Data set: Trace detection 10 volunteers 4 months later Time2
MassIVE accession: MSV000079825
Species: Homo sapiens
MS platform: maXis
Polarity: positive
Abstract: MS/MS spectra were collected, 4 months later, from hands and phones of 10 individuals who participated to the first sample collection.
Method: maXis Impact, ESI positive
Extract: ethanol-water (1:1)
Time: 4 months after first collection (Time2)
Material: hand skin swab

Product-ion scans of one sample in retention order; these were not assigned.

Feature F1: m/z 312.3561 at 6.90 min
76.0381 | 85.7
85.1027 | 75.7
95.0848 | 58.6
97.0589 | 74.3
99.1168 | 85.7
105.0686 | 97.1
109.0702 | 100.0
112.0772 | 77.1
137.1299 | 60.0
152.1494 | 78.6
161.0979 | 65.7
169.1559 | 87.2
171.1628 | 87.2
183.1747 | 70.0
200.1489 | 87.2
204.7619 | 82.8
239.2349 | 78.6
254.2454 | 78.6
265.1464 | 61.4
265.2533 | 82.8
283.1193 | 55.7
283.3069 | 61.4
288.2425 | 80.0
290.1616 | 88.6
294.2577 | 65.7
296.3283 | 78.6
303.7420 | 55.7
310.2033 | 50.0

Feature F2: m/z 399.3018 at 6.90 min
89.0566 | 34.9
90.0907 | 26.9
95.0867 | 26.3
142.9354 | 27.4
146.9870 | 31.7
185.0895 | 29.6
189.0419 | 27.4
223.0671 | 26.9
237.1830 | 30.1
285.2498 | 24.2
296.2925 | 30.6
297.2903 | 31.2
307.1786 | 28.5
309.2751 | 32.3
311.2948 | 100.0
313.3062 | 34.9
323.2155 | 24.2
335.1892 | 28.5
337.2039 | 32.3
339.2705 | 41.4
347.1360 | 33.9
351.2306 | 32.8
359.2429 | 31.2
365.1821 | 30.1
365.2429 | 71.5
379.1750 | 28.5
397.1989 | 87.1
397.3878 | 29.0

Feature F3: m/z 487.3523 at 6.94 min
92.9795 | 59.7
93.0659 | 70.1
133.0866 | 74.0
147.0454 | 57.1
175.0939 | 68.8
182.1075 | 59.7
194.1083 | 55.8
213.1222 | 61.0
252.1371 | 63.6
255.2214 | 74.0
268.2185 | 70.1
277.2503 | 64.9
287.1395 | 71.4
291.8668 | 61.0
293.2932 | 90.9
335.1793 | 61.0
359.2402 | 71.4
379.1854 | 100.0
421.2328 | 71.4
423.7841 | 72.7
427.3479 | 55.8
438.3077 | 79.2
439.2708 | 74.0
443.2550 | 64.9
447.1730 | 75.3
478.7938 | 67.5
485.2600 | 66.2
485.2719 | 66.2

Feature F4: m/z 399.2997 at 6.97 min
107.0726 | 33.9
142.9345 | 46.2
150.1239 | 36.3
171.1788 | 33.9
175.1465 | 27.5
185.0791 | 33.3
186.1284 | 24.0
187.0228 | 25.2
189.1655 | 24.6
201.1671 | 22.8
214.1169 | 28.7
233.0972 | 37.4
252.1370 | 34.5
272.1112 | 31.6
274.1472 | 37.4
311.2975 | 28.7
312.2982 | 28.7
340.2704 | 24.0
341.9244 | 22.8
357.1946 | 22.2
357.2210 | 26.9
359.2023 | 25.7
363.3028 | 28.1
390.6963 | 26.9
397.2017 | 100.0
397.2839 | 25.7
397.3990 | 22.8
397.6864 | 26.9

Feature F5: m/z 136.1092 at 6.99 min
80.0378 | 7.2
117.9553 | 10.9
121.0907 | 11.1
136.1117 | 100.0

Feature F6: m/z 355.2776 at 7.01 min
103.0365 | 9.9
109.0989 | 14.2
121.1036 | 7.9
123.1123 | 10.4
135.1220 | 9.0
139.1134 | 6.6
142.1273 | 6.6
147.1126 | 7.7
149.1303 | 6.8
154.1272 | 6.9
175.1409 | 13.6
179.1468 | 8.3
184.0728 | 8.4
221.0297 | 7.2
224.0372 | 7.3
245.2254 | 21.9
246.2301 | 7.9
257.1798 | 7.9
261.2171 | 7.2
263.2340 | 27.6
264.2365 | 8.0
285.1818 | 7.3
329.2221 | 7.8
336.1665 | 6.7
337.2793 | 17.5
337.3243 | 7.9
338.3339 | 6.9
355.2822 | 100.0

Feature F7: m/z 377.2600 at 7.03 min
85.0642 | 87.5
89.0585 | 93.0
133.0999 | 63.9
145.0847 | 55.5
177.1590 | 37.5
178.1166 | 73.6
181.0825 | 38.9
183.1856 | 100.0
195.1212 | 81.9
209.0935 | 50.0
241.9052 | 90.2
255.0936 | 51.4
271.1135 | 41.7
281.0938 | 86.1
287.1894 | 72.2
291.1627 | 45.8
309.8425 | 48.6
310.7961 | 58.3
311.1295 | 48.6
311.1752 | 43.0
317.0871 | 51.4
319.2099 | 68.1
323.8278 | 81.9
337.1197 | 66.6
339.2462 | 56.9
369.1790 | 77.7
375.2502 | 69.4
375.2949 | 51.4

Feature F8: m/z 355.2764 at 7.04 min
95.0848 | 35.4
97.0629 | 36.9
97.1056 | 36.2
100.0762 | 44.7
109.1011 | 39.0
118.0740 | 51.1
121.0970 | 44.0
125.0937 | 39.7
127.0939 | 44.7
133.1024 | 39.0
137.0997 | 36.9
147.0885 | 37.6
147.1199 | 74.5
168.0912 | 44.7
185.1573 | 44.0
190.1683 | 36.9
199.9772 | 38.3
227.1821 | 35.4
228.1521 | 40.4
233.1544 | 39.0
242.2861 | 41.1
263.2392 | 66.0
264.2335 | 46.8
311.3262 | 36.2
313.2852 | 53.2
316.1486 | 36.2
331.3058 | 42.6
337.2672 | 100.0

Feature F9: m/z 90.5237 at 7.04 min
79.0171 | 100.0
85.8867 | 12.8
88.0005 | 25.7
88.0273 | 98.1

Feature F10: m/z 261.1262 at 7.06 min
93.0660 | 100.0
175.0100 | 45.5
189.0072 | 80.3
205.0335 | 27.3
230.1475 | 97.0
233.0734 | 56.0
247.1284 | 69.7

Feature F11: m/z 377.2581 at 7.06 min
89.0608 | 86.5
101.0086 | 63.5
111.1148 | 52.7
151.1013 | 58.1
166.0981 | 93.2
195.1249 | 100.0
196.1247 | 77.0
227.0661 | 62.1
239.0576 | 82.5
260.1001 | 47.3
274.2005 | 97.3
281.2919 | 59.5
317.1841 | 64.9
323.1669 | 89.2
333.2152 | 48.7
335.2363 | 51.4
339.1890 | 74.3
345.2528 | 59.5
347.1710 | 93.2
359.2597 | 87.9
362.3445 | 74.3
366.2000 | 77.0
368.7142 | 77.0
371.8584 | 78.4
375.1355 | 48.7
375.2087 | 59.5
375.3012 | 60.8
375.3784 | 54.1

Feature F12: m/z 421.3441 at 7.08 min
89.0589 | 100.0
91.0627 | 16.2
99.1162 | 18.0
111.1189 | 18.3
117.0859 | 16.8
133.0843 | 59.8
134.0908 | 16.5
151.0926 | 17.1
173.1323 | 17.7
177.1124 | 39.4
179.1918 | 17.4
183.2148 | 34.8
209.1402 | 18.9
219.1496 | 15.9
239.1473 | 31.1
266.2338 | 18.3
266.9164 | 18.9
271.2681 | 16.5
272.2625 | 15.6
294.2314 | 16.8
339.2857 | 73.8
340.2878 | 37.2
341.3017 | 17.7
366.4090 | 20.1
377.2194 | 15.6
378.2250 | 16.2
378.2754 | 18.6
381.1880 | 18.3

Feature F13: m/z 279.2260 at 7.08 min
81.0686 | 34.8
93.0678 | 34.2
95.0858 | 100.0
95.1317 | 29.8
97.0612 | 32.9
97.1024 | 41.2
99.0458 | 36.1
109.0999 | 57.6
111.1189 | 38.0
114.0946 | 42.4
119.0816 | 35.4
123.1146 | 96.2
124.1209 | 29.8
127.0763 | 32.9
131.0898 | 37.3
133.1005 | 35.4
138.1344 | 30.4
149.0967 | 32.3
151.1126 | 44.3
182.1344 | 32.9
199.1596 | 35.4
209.1488 | 31.6
219.2056 | 34.8
222.9935 | 36.7
243.2089 | 33.5
245.2356 | 38.0
262.2289 | 31.0
263.2322 | 34.8

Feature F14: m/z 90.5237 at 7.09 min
79.0138 | 44.2
85.5185 | 63.3
88.0230 | 100.0
88.5186 | 45.8

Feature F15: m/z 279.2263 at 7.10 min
95.0864 | 64.2
96.0946 | 29.7
108.0930 | 19.3
109.0968 | 37.2
114.0899 | 33.1
121.1013 | 9.0
123.1092 | 33.1
125.0913 | 32.4
129.0442 | 42.7
135.1143 | 44.1
149.1327 | 26.9
151.1444 | 35.9
175.1117 | 31.7
178.9700 | 4.1
181.1198 | 33.8
196.1677 | 13.1
219.1664 | 41.4
223.1710 | 25.5
239.1548 | 26.2
252.8540 | 33.1
263.2408 | 33.1
267.1853 | 29.0
279.2298 | 100.0

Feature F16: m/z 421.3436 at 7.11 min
99.1128 | 23.4
113.1289 | 32.2
121.1013 | 21.1
133.0818 | 40.5
149.0330 | 28.2
177.1177 | 31.3
183.1073 | 23.8
195.1207 | 22.5
197.1529 | 20.7
233.0782 | 26.4
239.1497 | 22.5
273.1685 | 23.8
289.2806 | 21.1
301.0630 | 23.4
331.9431 | 23.8
333.3224 | 21.6
339.2848 | 100.0
340.2069 | 29.1
340.2914 | 40.5
342.2874 | 21.6
348.3295 | 33.5
355.2922 | 27.3
356.2838 | 21.1
375.2838 | 21.1
376.3332 | 26.0
419.2614 | 22.5
419.7566 | 22.9
421.3493 | 69.1

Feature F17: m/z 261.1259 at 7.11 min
88.9570 | 40.0
107.0897 | 73.0
119.0860 | 35.0
163.0132 | 36.0
163.1301 | 59.0
189.1513 | 21.0
190.1270 | 14.0
201.0197 | 58.0
203.1303 | 25.0
203.1530 | 7.0
208.0413 | 46.0
219.0692 | 28.0
221.1449 | 30.0
230.1342 | 100.0
239.1301 | 32.0
251.2395 | 43.0
257.1062 | 59.0
257.2115 | 52.0
258.1700 | 62.0

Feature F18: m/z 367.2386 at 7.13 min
96.9550 | 32.7
127.1162 | 34.0
145.9922 | 26.1
156.1077 | 38.6
174.9881 | 34.6
184.1727 | 28.1
189.0364 | 42.5
219.0634 | 30.1
229.1842 | 31.4
235.0972 | 32.0
239.0410 | 32.0
251.0788 | 35.3
255.0839 | 31.4
282.1457 | 29.4
304.1861 | 29.4
319.1493 | 37.2
324.3148 | 36.6
325.2123 | 61.5
325.3264 | 33.3
325.7788 | 41.8
343.2386 | 26.8
344.1906 | 37.2
345.2289 | 38.6
349.1933 | 30.1
361.3395 | 27.5
365.1382 | 100.0
365.2163 | 34.6
365.2623 | 85.0

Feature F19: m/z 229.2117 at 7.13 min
89.0586 | 81.0
95.0809 | 25.7
97.1030 | 60.0
103.0755 | 54.2
104.0773 | 56.2
107.0836 | 47.6
117.0963 | 41.0
123.1159 | 45.7
124.1183 | 67.6
139.1064 | 49.5
145.1254 | 100.0
149.1307 | 45.7
173.1579 | 17.1
180.0528 | 59.0
226.9841 | 30.5

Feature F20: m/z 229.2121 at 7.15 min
85.1068 | 61.2
89.0571 | 82.8
97.0963 | 42.3
99.1229 | 52.6
103.0790 | 53.4
104.0776 | 33.6
107.0858 | 31.0
109.0992 | 44.8
113.0551 | 46.6
132.1101 | 35.4
142.9686 | 57.8
145.1208 | 56.0
149.1353 | 11.2
153.1283 | 62.1
169.0449 | 36.2
173.0665 | 30.2
186.9546 | 100.0
186.9764 | 27.6
218.7634 | 45.7

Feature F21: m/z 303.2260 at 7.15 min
83.0879 | 24.9
96.0831 | 23.3
115.0786 | 17.1
121.1027 | 26.5
123.1157 | 100.0
124.1185 | 25.7
125.1294 | 15.1
130.0775 | 24.1
133.0979 | 41.6
135.1156 | 77.5
136.1142 | 22.0
137.1278 | 22.0
141.0925 | 24.5
149.1289 | 27.8
153.1234 | 17.1
167.0995 | 18.8
175.1516 | 14.7
193.1276 | 20.8
213.1655 | 27.8
229.1846 | 18.0
232.0923 | 20.8
257.2278 | 42.8
267.2103 | 24.1
270.0825 | 14.7
286.0104 | 16.7
301.1327 | 25.3
301.2050 | 17.6
303.2297 | 76.8

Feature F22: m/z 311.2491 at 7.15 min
81.0739 | 83.9
93.0715 | 75.0
97.1006 | 70.6
107.9650 | 67.7
111.0851 | 73.5
123.1161 | 70.6
125.0982 | 80.9
135.1146 | 72.1
163.1482 | 72.1
165.1601 | 100.0
177.1618 | 69.1
192.8732 | 82.4
212.2092 | 72.1
213.1771 | 91.2
237.1037 | 76.5
237.2202 | 63.2
241.2095 | 75.0
247.0399 | 66.2
253.1870 | 66.2
261.1724 | 60.3
271.0941 | 77.9
274.8493 | 95.6
275.2189 | 79.4
275.2718 | 75.0
286.7244 | 92.7
289.0172 | 73.5
295.2627 | 60.3
302.1282 | 85.3

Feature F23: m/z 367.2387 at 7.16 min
91.0511 | 23.5
95.0869 | 31.2
99.0872 | 31.6
101.0583 | 17.1
137.0626 | 17.1
142.9389 | 22.6
155.1024 | 27.4
159.0685 | 21.4
167.0531 | 26.5
181.1577 | 18.8
197.1282 | 15.8
204.1674 | 17.5
267.1111 | 21.4
267.1729 | 28.6
285.1662 | 23.1
287.1256 | 25.2
297.1981 | 16.2
320.3705 | 19.2
322.1255 | 16.7
324.3219 | 17.1
325.2173 | 47.9
325.3269 | 17.1
326.1422 | 29.9
337.2845 | 21.4
343.2392 | 20.1
345.1703 | 21.8
348.2498 | 16.7
365.2596 | 100.0

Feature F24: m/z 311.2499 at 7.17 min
109.0635 | 60.5
109.1013 | 92.1
111.9595 | 77.6
134.1033 | 73.7
142.9353 | 47.4
164.8687 | 50.0
167.1098 | 93.4
167.1381 | 55.2
178.9305 | 94.7
185.1602 | 57.9
188.1512 | 57.9
191.1772 | 51.3
195.1743 | 72.4
211.1971 | 56.6
228.0983 | 100.0
229.2148 | 78.9
236.2097 | 57.9
264.8876 | 75.0
269.1577 | 72.4
275.2719 | 47.4
277.3030 | 59.2
282.1729 | 64.5
289.2305 | 96.0
293.1838 | 60.5
293.2932 | 84.2
294.2890 | 80.2
296.1458 | 48.7
305.3193 | 57.9

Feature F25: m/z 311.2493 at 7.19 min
125.0959 | 83.6
151.9606 | 64.2
163.1456 | 52.3
167.1405 | 58.2
169.0991 | 92.5
175.1805 | 11.9
183.0698 | 94.1
186.0711 | 59.7
193.0970 | 79.1
201.1272 | 95.5
213.0462 | 89.6
223.2129 | 50.8
228.8320 | 83.6
235.0974 | 62.7
237.1525 | 34.3
255.2303 | 62.7
275.2946 | 16.4
276.2862 | 91.1
278.1883 | 71.7
292.0872 | 100.0
293.2925 | 76.1
295.2385 | 41.8
300.8597 | 53.7
302.3079 | 76.1

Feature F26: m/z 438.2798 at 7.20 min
89.0604 | 20.3
109.0997 | 19.5
111.1123 | 23.2
113.1354 | 22.3
117.0921 | 27.2
133.0863 | 59.3
138.1340 | 27.2
149.0866 | 20.7
151.0940 | 23.2
162.1379 | 24.4
170.0477 | 22.8
271.2086 | 22.3
273.1754 | 29.3
275.1923 | 20.3
296.1866 | 19.5
299.2890 | 20.7
315.1675 | 22.3
335.7034 | 24.0
348.1604 | 20.3
359.1224 | 21.1
361.3265 | 100.0
386.7560 | 24.8
403.2415 | 22.8
406.7863 | 20.3
427.1864 | 26.8
435.7770 | 20.7
436.2700 | 26.0
436.3173 | 20.3

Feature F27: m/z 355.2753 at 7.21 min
93.0751 | 19.1
109.1010 | 16.8
111.1142 | 21.1
125.0891 | 17.2
169.0627 | 23.4
181.1144 | 19.9
184.8945 | 14.1
220.9280 | 20.3
224.1324 | 22.7
237.1369 | 22.3
240.2270 | 24.6
245.2253 | 35.6
263.2343 | 21.1
267.1560 | 17.6
270.0819 | 16.0
288.9185 | 21.1
292.8424 | 18.8
296.3163 | 19.5
302.2521 | 18.0
308.2223 | 14.1
319.2629 | 16.8
322.7360 | 18.0
329.1677 | 25.0
331.2895 | 15.6
332.3058 | 20.3
337.2874 | 15.6
345.2213 | 22.3
353.2606 | 100.0

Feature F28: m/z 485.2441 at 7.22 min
89.0565 | 4.6
135.0773 | 6.8
142.9398 | 12.4
142.9564 | 5.0
160.1191 | 5.7
171.1028 | 4.5
193.1134 | 5.0
195.1244 | 6.1
219.1134 | 5.6
257.0839 | 5.7
275.1424 | 4.5
288.9286 | 5.1
299.1701 | 7.7
301.1459 | 4.7
311.1643 | 5.2
350.2762 | 4.8
377.0323 | 5.9
405.3571 | 10.8
417.2770 | 4.5
445.7962 | 4.5
452.7948 | 6.2
453.2947 | 6.2
465.3141 | 4.5
482.3072 | 9.0
482.8026 | 4.6
483.2706 | 7.4
483.3189 | 10.1
485.2479 | 100.0

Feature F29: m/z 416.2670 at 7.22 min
148.0627 | 55.7
151.1151 | 64.3
173.7895 | 55.7
177.1111 | 100.0
190.9951 | 78.6
198.1826 | 60.0
217.0706 | 61.4
228.9793 | 68.6
229.0787 | 54.3
233.1998 | 82.9
245.0446 | 61.4
273.1685 | 62.8
296.2992 | 81.4
299.2286 | 71.4
313.2038 | 67.2
325.2077 | 68.6
331.2175 | 67.2
340.2549 | 75.7
340.2986 | 60.0
348.2714 | 55.7
349.1772 | 75.7
364.1860 | 90.0
390.2939 | 55.7
397.0543 | 55.7
398.3680 | 65.7
414.1848 | 85.7
414.2537 | 65.7
414.3171 | 68.6

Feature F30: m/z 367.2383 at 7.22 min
85.0733 | 41.7
114.0537 | 39.4
142.9374 | 25.0
145.1133 | 40.2
151.1102 | 31.1
209.0473 | 45.5
238.2538 | 39.4
251.0817 | 44.7
258.2339 | 30.3
260.1243 | 43.9
295.2689 | 28.0
296.1485 | 59.9
301.2150 | 38.6
320.2594 | 39.4
321.1201 | 39.4
323.2654 | 40.2
323.3083 | 31.8
324.3231 | 41.7
325.2256 | 31.1
326.8464 | 37.1
335.3165 | 38.6
345.2139 | 31.1
347.2693 | 28.0
364.7902 | 29.6
365.1331 | 98.5
365.1647 | 54.5
365.2619 | 100.0
365.7373 | 44.7

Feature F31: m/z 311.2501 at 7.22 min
85.0990 | 100.0
95.0847 | 61.6
99.0791 | 95.4
117.0898 | 81.5
117.8447 | 9.2
120.0697 | 21.5
121.0969 | 93.9
155.1418 | 83.1
167.1840 | 55.4
193.1908 | 73.9
195.1710 | 86.1
234.7341 | 73.9
237.2258 | 87.7
249.2025 | 92.3
253.2403 | 67.7
255.2363 | 63.1
270.9133 | 89.3
283.1158 | 70.8
287.1621 | 64.6
293.2921 | 52.3
301.1735 | 86.1
302.2036 | 96.9
309.1419 | 69.3

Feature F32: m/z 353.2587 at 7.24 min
82.0028 | 43.6
99.0632 | 50.4
123.1157 | 59.0
127.0914 | 40.2
135.1109 | 57.2
149.1277 | 40.2
151.0759 | 48.7
151.1420 | 41.0
152.0854 | 100.0
160.9664 | 43.6
166.0989 | 83.7
169.1143 | 58.1
192.1410 | 41.0
195.0980 | 62.4
199.0633 | 46.2
239.1639 | 41.9
263.2343 | 85.5
265.2466 | 59.8
290.2528 | 48.7
297.3037 | 53.0
307.1783 | 38.4
313.1755 | 40.2
314.3036 | 52.1
324.7089 | 43.6
335.2617 | 49.6
336.1552 | 45.3
338.2857 | 38.4
351.3556 | 41.0

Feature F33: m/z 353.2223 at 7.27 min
95.0206 | 66.0
96.0185 | 63.1
96.9843 | 59.2
100.1099 | 57.3
114.0813 | 53.4
123.1157 | 68.0
127.0981 | 54.4
135.0842 | 54.4
151.0735 | 67.0
156.1398 | 62.1
191.1766 | 47.6
195.0997 | 59.2
199.0605 | 49.5
226.9468 | 65.1
227.2028 | 48.6
245.2345 | 50.5
265.1396 | 46.6
319.2059 | 70.9
320.2592 | 100.0
330.1613 | 57.3
331.3085 | 53.4
337.2836 | 58.3
338.2273 | 60.2
338.3426 | 77.7
343.2530 | 60.2
343.7694 | 59.2
351.2411 | 66.0
351.3429 | 90.3

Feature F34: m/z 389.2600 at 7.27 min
93.0713 | 46.3
103.8886 | 40.7
105.0665 | 39.5
109.1009 | 29.0
113.1310 | 35.2
121.0990 | 39.5
123.1100 | 60.5
124.1181 | 35.8
127.0151 | 38.9
135.1218 | 43.8
158.1307 | 34.6
161.1356 | 38.3
161.1583 | 39.5
163.1464 | 67.3
175.1449 | 32.7
176.1535 | 36.4
195.1014 | 36.4
201.1593 | 27.8
216.1742 | 31.5
256.1432 | 29.0
269.2092 | 27.8
271.2385 | 100.0
272.2420 | 32.7
273.2408 | 30.9
295.3133 | 35.8
326.2600 | 29.6
369.3974 | 37.6
387.4180 | 40.7

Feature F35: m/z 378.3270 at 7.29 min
80.0519 | 75.6
136.1110 | 70.9
149.0670 | 75.6
149.0938 | 54.6
193.0941 | 65.1
195.1192 | 79.1
219.1665 | 51.2
222.1525 | 52.3
226.9450 | 61.6
245.0665 | 64.0
260.1309 | 47.7
267.1594 | 54.6
271.2575 | 44.2
278.1151 | 54.6
293.1628 | 51.2
301.2521 | 100.0
311.1862 | 100.0
314.1381 | 54.6
324.7056 | 75.6
329.1895 | 55.8
330.1978 | 52.3
332.2406 | 64.0
337.2255 | 76.7
339.1653 | 72.1
345.3324 | 48.8
348.1527 | 57.0
359.2164 | 62.8
371.8450 | 77.9

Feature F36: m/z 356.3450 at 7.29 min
95.0839 | 13.5
97.0628 | 14.1
109.0969 | 6.7
111.1143 | 6.8
114.0835 | 8.1
121.1001 | 10.3
121.9636 | 8.1
123.1159 | 11.6
128.1032 | 6.9
135.1158 | 9.1
136.1226 | 7.1
148.0870 | 7.3
149.1284 | 17.6
151.1078 | 7.3
155.1393 | 6.8
214.2241 | 7.2
227.0980 | 7.5
252.2406 | 6.7
254.2454 | 6.7
266.1746 | 10.0
288.9186 | 10.1
295.2588 | 6.8
301.1667 | 8.6
320.3308 | 9.5
332.2805 | 7.3
338.3414 | 100.0
339.3422 | 46.7
354.2708 | 10.7

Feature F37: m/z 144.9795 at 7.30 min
84.9596 | 16.5
103.9563 | 32.1
121.9645 | 100.0
122.0230 | 11.2
122.9635 | 14.5
123.9665 | 15.6
125.9833 | 14.0
131.9622 | 44.1
132.9623 | 12.3
144.9817 | 69.5

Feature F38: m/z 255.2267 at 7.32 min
97.0668 | 26.3
107.0847 | 24.4
109.1015 | 30.2
111.0786 | 24.4
111.1143 | 26.8
116.0198 | 36.8
123.1142 | 30.2
125.0891 | 30.6
137.1354 | 31.6
139.1443 | 24.9
142.1723 | 30.6
149.1339 | 27.8
156.9804 | 43.1
157.1214 | 33.0
158.1759 | 27.8
171.1356 | 27.8
177.1657 | 26.8
178.1085 | 35.9
185.1545 | 25.8
186.1932 | 28.7
190.0026 | 37.3
195.2123 | 39.2
213.1012 | 33.0
219.2101 | 96.2
235.1237 | 34.4
237.2172 | 100.0
239.2349 | 26.3
255.2245 | 26.3

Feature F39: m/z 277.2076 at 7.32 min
81.0648 | 95.0
156.9767 | 60.0
174.9934 | 80.0
198.0455 | 96.6
205.9969 | 100.0
213.0838 | 53.3
232.1556 | 86.7
239.2380 | 61.7
255.1412 | 75.0
259.9865 | 98.3
275.1030 | 56.6

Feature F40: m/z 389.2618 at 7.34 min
93.0732 | 8.4
95.0846 | 10.7
97.0960 | 9.6
97.1196 | 9.6
109.1001 | 24.6
115.0783 | 9.6
119.0859 | 18.0
123.1141 | 16.6
138.1361 | 10.4
147.1170 | 14.0
149.0231 | 9.3
149.1328 | 12.6
161.1303 | 20.2
173.1331 | 10.3
175.1466 | 25.7
179.1457 | 8.6
189.0471 | 8.6
189.1635 | 16.0
215.1805 | 19.3
229.1960 | 9.2
270.8181 | 9.6
271.2426 | 100.0
272.2412 | 24.0
309.2820 | 8.6
333.2567 | 9.2
345.1878 | 9.8
350.2610 | 8.6
389.2664 | 18.8

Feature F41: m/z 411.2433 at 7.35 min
82.9463 | 35.5
96.0828 | 34.1
141.0226 | 55.8
142.9360 | 41.3
144.9334 | 29.7
173.1183 | 29.7
195.0958 | 47.8
207.0978 | 34.1
210.2170 | 37.0
215.1745 | 30.4
224.0518 | 47.1
281.2133 | 30.4
293.1829 | 42.8
299.1940 | 38.4
329.1602 | 30.4
333.3105 | 35.5
334.1475 | 37.0
338.3370 | 45.7
339.2565 | 35.5
350.1493 | 31.2
353.2665 | 73.9
368.2229 | 31.2
371.2039 | 44.2
371.2502 | 33.3
375.3336 | 35.5
376.3255 | 67.4
395.3703 | 59.4
409.2916 | 100.0

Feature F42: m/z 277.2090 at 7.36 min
109.0966 | 6.5
135.1255 | 13.7
168.9536 | 10.6
211.2076 | 8.7
236.1902 | 14.1
237.1210 | 9.5
255.1331 | 9.5
273.0527 | 3.3
273.0987 | 11.9
273.1579 | 11.3
277.2129 | 100.0

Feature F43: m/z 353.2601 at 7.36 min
97.0449 | 10.1
101.0418 | 8.2
113.0778 | 7.0
116.9797 | 9.0
138.0072 | 7.0
165.0161 | 8.5
176.8247 | 6.9
181.0862 | 11.5
187.1470 | 10.2
197.0741 | 9.1
217.0466 | 8.2
218.9096 | 9.0
224.2301 | 8.3
249.1611 | 7.5
254.2446 | 8.2
260.2424 | 6.7
263.2434 | 8.3
286.6927 | 10.4
287.1883 | 8.0
288.7148 | 8.0
293.1823 | 7.0
293.2743 | 8.0
295.1929 | 13.1
296.3087 | 6.9
302.2167 | 13.4
324.2457 | 8.6
351.2558 | 7.7
353.2642 | 100.0

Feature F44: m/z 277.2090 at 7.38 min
125.0933 | 94.9
135.0794 | 100.0
149.0862 | 33.9
153.0908 | 52.5
215.1744 | 47.5
219.2037 | 72.9
219.2368 | 91.5
232.1005 | 76.3
236.0314 | 59.3
272.0344 | 86.4

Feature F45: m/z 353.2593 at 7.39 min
98.9720 | 67.6
100.0739 | 85.9
127.1496 | 91.5
152.0853 | 78.9
156.1322 | 49.3
163.1451 | 71.8
182.0823 | 85.9
196.1562 | 47.9
217.0439 | 66.2
219.0364 | 67.6
228.8103 | 83.1
232.1126 | 60.6
257.0771 | 57.7
283.1756 | 54.9
310.2307 | 77.4
310.2937 | 70.4
311.1743 | 63.4
313.1681 | 69.0
313.2844 | 46.5
313.3196 | 53.5
317.1677 | 40.8
330.1645 | 80.3
331.1634 | 56.3
331.2960 | 74.7
332.2980 | 77.4
338.3441 | 59.2
351.2498 | 78.9
351.3442 | 100.0

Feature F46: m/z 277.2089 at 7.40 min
82.0354 | 47.1
167.1096 | 37.4
173.1318 | 52.8
177.1220 | 40.6
201.0426 | 35.8
237.2169 | 34.2
261.0950 | 41.5
261.2044 | 42.3
274.8029 | 28.5
277.2117 | 100.0

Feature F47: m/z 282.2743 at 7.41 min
83.0861 | 46.2
93.0714 | 50.4
95.0849 | 54.6
99.1188 | 44.5
100.0762 | 50.4
107.0862 | 58.8
109.1012 | 100.0
114.0909 | 54.6
121.1019 | 81.5
123.1204 | 49.6
125.1048 | 52.1
128.1053 | 48.7
135.1175 | 54.6
143.1232 | 77.3
163.1608 | 59.7
165.1702 | 48.7
167.1817 | 52.1
169.1535 | 47.9
171.1577 | 52.1
177.1617 | 54.6
185.0084 | 47.1
212.2046 | 54.6
225.2305 | 54.6
233.0694 | 47.9
247.2380 | 93.3
265.2499 | 68.1
266.2609 | 47.9
277.0807 | 46.2

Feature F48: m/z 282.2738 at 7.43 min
81.0686 | 46.9
95.0822 | 36.4
97.0988 | 39.9
99.0834 | 42.7
100.1122 | 32.2
109.0987 | 77.6
111.0810 | 33.6
111.1134 | 100.0
113.1314 | 37.8
121.0995 | 40.6
139.1107 | 39.2
143.1449 | 31.5
149.1350 | 44.8
156.1355 | 45.4
167.1446 | 34.3
171.0591 | 44.1
173.1269 | 42.0
177.1666 | 44.1
196.1851 | 37.8
206.2003 | 35.0
209.1861 | 32.9
241.2747 | 48.3
243.1364 | 35.7
243.2270 | 56.6
245.2324 | 34.3
247.2409 | 88.8
251.1740 | 40.6
265.2533 | 81.2

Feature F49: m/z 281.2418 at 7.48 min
91.0540 | 19.0
95.0841 | 32.6
96.0869 | 27.0
97.0997 | 100.0
111.1174 | 22.5
121.1013 | 26.4
124.1193 | 21.4
125.1326 | 21.1
129.0898 | 19.0
135.1186 | 45.1
137.1334 | 20.5
139.1496 | 31.8
143.1097 | 25.2
147.1188 | 36.5
149.1335 | 34.1
155.1057 | 24.9
165.1625 | 25.8
167.1481 | 20.5
170.1214 | 18.7
175.1488 | 47.8
189.1679 | 24.3
198.2165 | 20.2
199.1731 | 19.6
221.2304 | 32.3
245.2275 | 79.2
247.2587 | 20.5
263.2363 | 80.4
272.1533 | 21.1

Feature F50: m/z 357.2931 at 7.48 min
92.8968 | 13.3
93.0646 | 13.3
97.0649 | 15.2
107.0198 | 14.7
109.1020 | 18.0
111.1131 | 18.0
121.0987 | 40.0
122.1046 | 13.3
135.1174 | 41.7
136.1185 | 13.5
153.1281 | 13.7
155.1816 | 13.5
163.1481 | 23.7
191.1742 | 14.2
225.1379 | 16.1
247.2414 | 60.0
248.2612 | 14.2
265.2515 | 100.0
266.2527 | 26.8
275.2285 | 14.0
283.2099 | 14.7
310.3051 | 15.2
338.3438 | 19.0
339.2896 | 90.8
339.3468 | 20.6
340.2937 | 26.8
348.1715 | 17.3
355.2585 | 47.6

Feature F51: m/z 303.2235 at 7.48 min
81.0308 | 75.4
95.0169 | 95.1
121.1430 | 39.4
135.1191 | 91.8
203.1759 | 62.3
239.1550 | 65.6
239.1796 | 62.3
257.2342 | 50.8
261.2429 | 70.5
271.1266 | 96.7
290.2261 | 100.0
299.1842 | 83.6
